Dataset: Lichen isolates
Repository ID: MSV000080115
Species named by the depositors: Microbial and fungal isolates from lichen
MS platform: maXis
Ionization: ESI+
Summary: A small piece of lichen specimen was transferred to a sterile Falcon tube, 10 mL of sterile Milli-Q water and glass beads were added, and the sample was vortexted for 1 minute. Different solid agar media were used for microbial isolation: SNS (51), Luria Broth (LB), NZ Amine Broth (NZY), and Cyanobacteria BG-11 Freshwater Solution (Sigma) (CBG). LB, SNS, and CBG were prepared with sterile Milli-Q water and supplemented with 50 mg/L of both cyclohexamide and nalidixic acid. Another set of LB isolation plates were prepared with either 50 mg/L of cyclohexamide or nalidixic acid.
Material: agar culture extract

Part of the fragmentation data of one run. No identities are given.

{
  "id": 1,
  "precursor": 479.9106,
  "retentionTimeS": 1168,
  "m_z": [135.0060,181.0928,211.1017,213.1704,217.1008,225.1434,248.7713,256.2633,315.1192,321.3290,421.3586,441.2965,442.2995,461.4305,462.4333,463.4372,477.3133,478.3164],
  "int": [132,146,141,151,208,335,138,197,143,513,227,1000,178,600,276,143,186,192]
}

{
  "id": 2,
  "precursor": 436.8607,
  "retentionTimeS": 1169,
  "m_z": [113.0942,115.9747,133.1012,217.0979,301.2937,307.0005,321.1584,339.3483,357.3532,358.3688,363.2797,372.1719,376.0929,398.3810,400.3569,419.3856,435.2247,435.3275],
  "int": [639,701,474,464,474,649,495,649,1000,690,474,526,485,474,474,753,814,753]
}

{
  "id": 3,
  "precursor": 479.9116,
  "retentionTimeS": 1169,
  "m_z": [172.0528,225.1556,283.1827,293.1683,315.0343,321.3287,347.1804,421.3591,423.3708,430.8741,441.2975,442.2961,456.3807,461.4288,462.4395,477.3081,477.4224,478.3186],
  "int": [173,219,201,184,170,622,177,519,293,198,600,360,216,1000,569,544,194,441]
}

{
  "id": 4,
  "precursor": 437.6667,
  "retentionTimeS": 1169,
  "m_z": [157.0839,173.0772,189.0489,207.1316,262.1337,264.8721,266.9288,267.8754,299.8412,323.8017,339.3400,350.9156,355.0793,357.3556,358.3640,387.3601,423.3750,435.2541],
  "int": [280,299,280,287,287,274,268,350,280,268,268,357,287,1000,433,287,318,280]
}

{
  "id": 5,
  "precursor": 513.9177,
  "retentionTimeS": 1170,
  "m_z": [152.0762,160.0801,164.0731,173.0813,363.3219,374.3058,402.2998,402.3493,431.9236,455.3323,456.3354,457.3076,457.3531,470.3561,493.2680,498.3529,511.4401,511.8013],
  "int": [509,491,634,429,509,1000,553,464,553,429,509,553,473,590,607,482,447,464]
}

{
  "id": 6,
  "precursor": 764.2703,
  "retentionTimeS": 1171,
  "m_z": [100.0729,139.1117,200.1678,212.1606,227.1569,301.1411,319.2286,320.1677,335.1686,363.2565,484.3482,663.4501,683.2164,727.7328,761.1555,761.5531,762.7285,764.2706],
  "int": [506,541,647,506,494,694,1000,541,706,624,506,800,494,494,506,494,612,494]
}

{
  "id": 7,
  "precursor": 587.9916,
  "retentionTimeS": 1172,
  "m_z": [157.0838,165.1612,173.0803,173.9104,233.1931,291.2333,295.1881,338.1695,339.2125,355.0604,481.7991,490.9200,548.3732,566.0245,574.9287,584.8666,584.9268,585.4470],
  "int": [300,247,1000,294,247,265,276,276,241,224,306,235,247,253,229,229,271,247]
}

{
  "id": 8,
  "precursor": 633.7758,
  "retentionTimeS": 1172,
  "m_z": [118.1246,301.0616,333.2809,357.0815,358.3213,372.0992,385.1857,494.8770,541.2267,556.6118,563.4706,582.8450,589.7331,607.4638,629.4287,631.4427,631.5519,631.6417],
  "int": [174,164,202,188,185,237,178,185,167,272,484,181,164,167,174,1000,209,167]
}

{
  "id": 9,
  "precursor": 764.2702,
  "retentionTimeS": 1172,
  "m_z": [195.1474,230.1469,233.1899,265.9640,277.0760,325.2133,343.3246,363.1728,492.3885,574.4657,575.7585,586.1298,589.4722,655.3845,663.0460,708.9380,739.8193,762.6979],
  "int": [1000,785,875,893,929,714,714,768,839,732,929,804,785,839,732,804,964,857]
}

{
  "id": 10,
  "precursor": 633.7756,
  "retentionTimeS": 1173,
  "m_z": [173.0816,203.0995,217.1014,264.1790,295.1874,318.9325,357.0791,371.1103,372.0962,373.1017,375.0930,413.3520,488.3173,563.4637,564.3725,564.4548,631.4401,631.5443],
  "int": [266,229,191,195,206,187,326,191,221,206,240,206,191,865,191,490,1000,341]
}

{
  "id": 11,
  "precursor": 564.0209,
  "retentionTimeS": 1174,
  "m_z": [97.0706,109.0995,117.0286,173.0829,247.0821,282.2759,330.2836,358.7690,394.9642,433.9299,473.3769,522.3079,560.4473,560.5217,561.1304,561.3877,562.3327,562.3649],
  "int": [708,778,680,653,875,833,639,722,694,708,708,667,722,667,916,1000,792,972]
}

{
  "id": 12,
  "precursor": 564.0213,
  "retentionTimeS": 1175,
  "m_z": [121.1642,173.0780,209.1112,217.1031,264.1595,318.1376,321.2428,326.2647,432.1498,465.4077,468.4684,471.3405,543.4175,544.2289,560.3833,561.3911,561.5070,562.3845],
  "int": [500,588,500,1000,588,638,538,625,563,588,750,725,600,675,525,863,938,737]
}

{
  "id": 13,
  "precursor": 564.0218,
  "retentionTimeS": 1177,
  "m_z": [123.0370,143.0692,146.1167,167.1404,219.9761,238.1306,253.0306,277.1814,326.2790,482.3961,524.3101,524.9708,532.8674,560.5134,561.1962,561.4052,561.5101,562.3732],
  "int": [402,505,443,464,485,423,464,433,454,412,443,474,608,464,536,959,423,1000]
}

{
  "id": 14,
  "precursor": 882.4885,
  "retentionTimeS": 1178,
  "m_z": [122.0940,172.0360,217.1048,218.1068,219.1138,220.9561,332.9414,339.2564,340.9053,343.1446,443.3025,465.3675,563.4540,641.9546,673.9570,709.6072,794.3871,878.8276],
  "int": [57,54,1000,132,54,48,54,52,51,56,50,57,80,49,56,59,51,67]
}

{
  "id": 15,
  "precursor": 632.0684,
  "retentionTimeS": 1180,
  "m_z": [173.0839,175.9559,199.1430,215.1422,218.1082,229.9671,239.1588,261.1306,316.2826,340.1923,355.0874,373.2321,460.3631,563.4678,564.4724,613.5789,628.4561,628.6157],
  "int": [223,165,202,202,190,227,174,178,174,178,174,248,182,1000,202,264,174,182]
}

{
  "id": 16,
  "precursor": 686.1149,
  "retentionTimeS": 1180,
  "m_z": [119.1072,146.1182,163.1510,217.1105,229.8614,249.1580,313.3422,431.0765,518.3248,548.4615,549.4899,550.4760,683.4258,683.5463,683.5884,684.2111,684.4254,684.5674],
  "int": [250,225,305,250,225,380,270,310,260,255,1000,225,400,400,345,305,275,515]
}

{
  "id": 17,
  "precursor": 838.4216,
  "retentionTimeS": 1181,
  "m_z": [163.1157,172.1112,173.0778,175.1260,176.0377,203.1492,301.2109,349.2634,365.1705,383.2913,453.4317,553.3782,563.4731,596.5110,606.9000,652.2355,698.8620,816.7888],
  "int": [97,99,1000,115,125,101,129,113,103,103,99,120,103,103,103,101,101,99]
}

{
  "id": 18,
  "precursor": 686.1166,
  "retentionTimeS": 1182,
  "m_z": [119.0842,145.9665,150.1468,158.9627,217.1150,263.0624,299.9342,349.1921,377.2660,421.2648,535.1249,542.3650,549.4938,563.4731,617.5407,618.0005,667.5342,683.7045],
  "int": [441,386,386,362,441,354,378,370,354,457,559,394,1000,362,386,354,354,417]
}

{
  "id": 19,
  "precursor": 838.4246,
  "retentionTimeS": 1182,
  "m_z": [107.9649,123.1155,163.0163,173.0786,197.9764,217.1070,226.9438,293.1923,294.9384,297.1603,301.1275,316.9186,337.1529,345.1999,586.9141,685.4364,730.3032,834.7590],
  "int": [138,138,126,1000,141,135,135,138,135,138,215,135,160,129,138,132,141,141]
}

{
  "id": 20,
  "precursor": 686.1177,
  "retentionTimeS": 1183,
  "m_z": [150.1268,173.0826,195.1810,217.1015,231.1227,237.2293,244.1611,320.3056,429.1024,518.6077,569.9660,577.4756,587.9634,625.2103,632.5287,678.4575,683.5607,684.5180],
  "int": [862,1000,785,739,646,862,646,739,677,692,661,739,677,800,816,739,708,785]
}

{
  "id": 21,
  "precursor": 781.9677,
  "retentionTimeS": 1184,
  "m_z": [118.1200,122.0976,129.9848,161.0634,184.8871,217.1031,266.9997,268.9993,420.8839,520.3715,555.4413,613.9156,719.9835,778.5648,778.6671,779.2446,779.5123,779.5865],
  "int": [569,293,232,304,238,226,265,254,232,271,243,243,271,254,376,271,1000,309]
}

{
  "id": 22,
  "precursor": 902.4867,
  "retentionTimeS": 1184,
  "m_z": [173.1271,237.1313,256.0748,358.9044,362.9374,402.8505,404.0293,426.3294,441.9471,442.3116,455.3133,456.3450,469.3535,521.6884,622.1896,770.6584,856.4388,900.5670],
  "int": [338,369,415,346,361,469,338,354,354,346,984,377,723,338,361,346,338,1000]
}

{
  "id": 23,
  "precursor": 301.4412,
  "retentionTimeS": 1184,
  "m_z": [129.0520,157.0094,159.0952,167.8130,183.1143,196.7991,211.9433,217.0858,240.2323,243.0588,258.9222,259.9412,283.1842,284.9859,296.1898,299.2550],
  "int": [562,657,1000,644,520,945,644,739,479,726,534,603,589,575,493,479]
}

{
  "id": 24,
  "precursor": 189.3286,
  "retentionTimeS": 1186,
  "m_z": [139.1727,146.0883,158.0938,159.0947,160.1000,161.1059,171.0909,173.1069,174.1147,175.1158,176.1313,187.0134],
  "int": [69,104,92,96,71,67,77,162,1000,89,92,71]
}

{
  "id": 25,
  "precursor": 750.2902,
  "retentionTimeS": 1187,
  "m_z": [173.0795,229.0068,264.2043,328.1241,351.1593,399.2559,406.1381,413.2895,437.2327,439.0858,484.9269,577.4882,699.5720,709.3823,710.3853,711.3834,712.3793,748.0223],
  "int": [131,114,139,121,134,116,121,126,106,116,109,114,116,1000,559,643,242,114]
}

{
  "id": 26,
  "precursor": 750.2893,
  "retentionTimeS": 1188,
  "m_z": [70.1038,178.1091,203.1534,211.0030,230.9346,234.1746,263.1932,281.2496,282.9536,353.1342,409.1747,411.0037,435.2260,638.2787,709.3839,710.3845,711.3840,711.4716],
  "int": [187,207,195,195,179,195,183,187,175,179,191,211,183,179,1000,709,893,203]
}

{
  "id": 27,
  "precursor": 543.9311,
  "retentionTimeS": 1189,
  "m_z": [129.9888,135.0057,146.1242,201.1647,270.9824,299.2577,357.2504,371.1631,426.5003,426.8825,441.2973,448.3166,483.3201,523.4733,540.4080,541.2454,541.8518,542.2501],
  "int": [720,706,760,640,587,973,733,600,613,573,587,573,573,1000,746,587,627,653]
}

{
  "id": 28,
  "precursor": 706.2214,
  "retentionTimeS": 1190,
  "m_z": [265.9648,290.2239,295.1485,317.1539,421.8579,438.2975,495.2666,567.5391,638.4843,663.4493,666.8201,687.5682,702.4960,702.6206,703.2008,703.4575,703.6902,704.4516],
  "int": [744,589,567,578,545,633,600,567,744,600,656,622,1000,578,811,578,567,567]
}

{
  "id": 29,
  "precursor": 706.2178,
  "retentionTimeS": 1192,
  "m_z": [158.9672,226.9540,251.2422,265.9726,268.9396,291.1535,304.9765,356.0483,398.1831,409.1301,411.7256,430.9172,443.0210,498.9020,574.1649,599.9022,687.5168,703.4601],
  "int": [1000,638,750,838,688,638,600,562,550,587,562,987,638,550,587,550,625,863]
}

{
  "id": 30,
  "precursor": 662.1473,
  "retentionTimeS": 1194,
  "m_z": [136.1201,171.1484,226.9526,226.9766,267.1716,311.2099,320.8655,326.6631,513.4191,563.4845,566.6218,594.5120,625.5625,632.9781,640.3920,645.5524,659.1234,659.5576],
  "int": [633,666,900,950,816,666,750,800,767,966,650,750,650,650,650,733,683,1000]
}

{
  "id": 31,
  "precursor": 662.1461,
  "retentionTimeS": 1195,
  "m_z": [124.0747,135.1146,216.9242,218.9152,226.9525,230.9771,299.2612,456.8605,459.8945,490.3834,523.4471,557.4532,563.8735,564.4645,570.0408,659.6002,660.3698,660.5334],
  "int": [500,409,391,382,1000,464,500,400,464,527,418,400,418,509,391,418,391,473]
}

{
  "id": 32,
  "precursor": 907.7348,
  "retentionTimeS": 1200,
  "m_z": [158.9677,226.9527,294.9366,323.0487,361.2819,362.9251,430.9090,498.9008,499.9140,535.4674,539.2812,564.4749,608.8872,634.8775,702.8642,763.5547,770.8510,837.6118],
  "int": [190,1000,146,101,125,182,255,134,125,109,130,115,121,156,192,103,211,192]
}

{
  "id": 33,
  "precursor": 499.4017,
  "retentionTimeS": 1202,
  "m_z": [107.9643,108.9172,158.9661,165.1150,178.9383,187.1113,226.8804,226.9511,227.9584,294.9389,362.9292,394.2314,430.9219,496.0779,496.3260,496.7915,496.8535,497.3139],
  "int": [59,62,164,62,55,76,55,1000,91,88,313,50,100,63,59,65,87,70]
}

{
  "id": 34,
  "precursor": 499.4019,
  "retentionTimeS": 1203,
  "m_z": [137.9856,142.0390,157.0291,158.9649,159.9694,183.8631,224.2336,226.9529,227.9563,228.9527,294.9387,320.8537,336.2607,362.9280,430.9168,456.3145,467.2964,496.8210],
  "int": [61,61,58,457,90,57,66,1000,201,134,58,65,69,364,277,113,57,63]
}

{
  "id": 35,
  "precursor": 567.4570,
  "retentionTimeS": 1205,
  "m_z": [79.0561,136.1185,158.9652,191.9325,226.9534,227.9568,244.9677,294.9420,329.2550,362.9309,363.9292,363.9825,364.9321,430.9167,431.9201,498.9066,564.4738,565.4704],
  "int": [68,55,554,60,1000,64,55,270,95,930,130,69,120,528,125,95,195,91]
}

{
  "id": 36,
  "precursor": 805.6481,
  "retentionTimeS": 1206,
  "m_z": [69.0573,158.9633,226.9502,329.2595,362.9295,430.9156,498.9056,566.8896,566.9814,635.8792,669.8925,702.8664,703.8362,703.8732,734.4617,763.4158,770.8537,784.5371],
  "int": [114,283,1000,105,310,401,137,114,99,120,114,122,116,105,131,112,238,101]
}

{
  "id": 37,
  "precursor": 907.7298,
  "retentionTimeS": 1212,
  "m_z": [140.9563,158.9640,212.9509,226.9515,242.9309,294.9391,332.8540,362.9295,364.3468,430.9179,432.9290,498.9046,566.8909,634.8763,702.8666,770.8485,804.8946,837.6627],
  "int": [62,197,70,1000,81,111,64,410,71,237,96,364,136,183,352,160,69,62]
}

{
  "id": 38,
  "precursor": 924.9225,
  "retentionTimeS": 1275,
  "m_z": [296.2065,547.6914,618.5047,677.9680,678.0086,746.0150,790.0002,830.6847,860.1544,890.4583,918.3786,922.0118,923.0110],
  "int": [72,48,59,53,55,49,116,71,63,47,48,1000,279]
}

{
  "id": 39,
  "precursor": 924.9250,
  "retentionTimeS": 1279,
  "m_z": [433.9624,467.1039,645.8035,677.9711,789.9888,892.4977,894.2280,919.2070,922.0122,922.1587,922.3218,923.0122],
  "int": [66,54,80,45,83,59,53,54,1000,105,59,267]
}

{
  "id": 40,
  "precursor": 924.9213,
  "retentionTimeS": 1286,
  "m_z": [321.9336,565.9941,566.9410,641.6692,677.9779,698.4509,789.9885,794.7657,814.3969,858.7326,921.9284,922.0128,922.0907,922.1942,922.5579,923.0197],
  "int": [86,59,61,61,69,73,52,85,78,73,59,1000,102,63,90,384]
}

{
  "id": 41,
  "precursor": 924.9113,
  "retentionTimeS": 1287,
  "m_z": [453.9550,565.9719,647.7004,653.3985,677.9805,790.0023,796.5786,808.6959,848.0282,921.8013,922.0125,922.1674,922.6624,923.0147,923.0894],
  "int": [70,193,70,82,149,141,78,72,98,90,1000,54,72,287,161]
}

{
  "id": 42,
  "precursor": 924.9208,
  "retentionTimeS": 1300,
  "m_z": [200.9778,309.7900,565.9478,566.9642,677.9784,740.7071,789.9847,790.0521,790.9918,904.9930,905.9269,920.7769,922.0103,922.6161,923.0094],
  "int": [57,57,54,65,54,46,45,46,49,50,54,50,1000,48,273]
}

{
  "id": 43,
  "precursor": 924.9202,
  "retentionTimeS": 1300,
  "m_z": [267.9947,451.9666,677.9709,789.9921,831.4342,841.1106,920.2894,922.0139,922.2095,922.2615,923.0137],
  "int": [47,62,65,85,48,47,54,1000,46,38,291]
}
